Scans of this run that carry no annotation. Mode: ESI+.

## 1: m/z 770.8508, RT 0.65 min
major [15-100%]: 362.9269 / 226.9515 / 158.9642 / 90.9772 | minor [0-15%]: 430.9140 / 294.9393

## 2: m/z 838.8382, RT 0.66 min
major [15-100%]: 430.9147 / 362.9274 / 226.9517 / 158.9642 / 90.9771 | minor [0-15%]: 753.6133 / 632.8488 / 525.5401 / 450.0041 / 294.9399 / 116.1162 / 86.9093

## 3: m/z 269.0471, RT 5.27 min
major [15-100%]: 269.0471 / 223.9894 / 143.0730 | minor [0-15%]: 80.9486

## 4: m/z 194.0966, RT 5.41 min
major [15-100%]: 194.0968 | minor [0-15%]: 135.0442 / 120.0811 / 107.0493

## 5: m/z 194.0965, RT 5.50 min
major [15-100%]: 194.0961 / 135.0442 | minor [0-15%]: 179.1305 / 107.0495 / 101.0963

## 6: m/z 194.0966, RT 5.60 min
major [15-100%]: 194.0968 / 135.0441 | minor [0-15%]: 176.0710 / 130.0172 / 107.0496

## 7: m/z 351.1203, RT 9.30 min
major [15-100%]: 351.1207 / 319.1911 / 319.1537 / 107.0707 / 77.0063 | minor [0-15%]: 291.1957 / 259.1325 / 241.1229 / 235.1328 / 171.1171 / 159.1167 / 149.0962 / 123.1170 / 123.0806 / 121.1015 / 119.0860 / 111.0808 / 109.0653 / 107.0859 / 95.0861 / 85.0653 / 83.0496

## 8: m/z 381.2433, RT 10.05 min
major [15-100%]: 381.2441 | minor [0-15%]: 363.2322 / 174.0679 / 146.8114 / 145.0429 / 129.0480 / 106.9274

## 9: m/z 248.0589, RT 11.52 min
major [15-100%]: 227.0223 / 225.0429 | minor [0-15%]: 134.8934 / 119.0565

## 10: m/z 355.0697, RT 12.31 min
major [15-100%]: 355.0699 / 303.0212 / 285.0099 / 268.9789 / 114.0740 / 91.0580 | minor [0-15%]: 213.1874 / 131.9520 / 116.8429 / 104.0792 / 103.0760

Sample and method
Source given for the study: environmental samples
Instrument: Q Exactive
Study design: Marine dissolved organic matter from surface seawater at a pier was analysed by two-dimensional LC-MS/MS. Fractions from the first-dimension separation and pooled samples were measured, with blanks for background.
Preparation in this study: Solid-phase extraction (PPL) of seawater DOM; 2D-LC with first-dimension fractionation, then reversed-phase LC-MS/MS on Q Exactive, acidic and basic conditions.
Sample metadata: setting: surface seawater, pier; material: seawater dissolved organic matter; method: acidic mobile phase
Study: 2D-DOM I
Tags: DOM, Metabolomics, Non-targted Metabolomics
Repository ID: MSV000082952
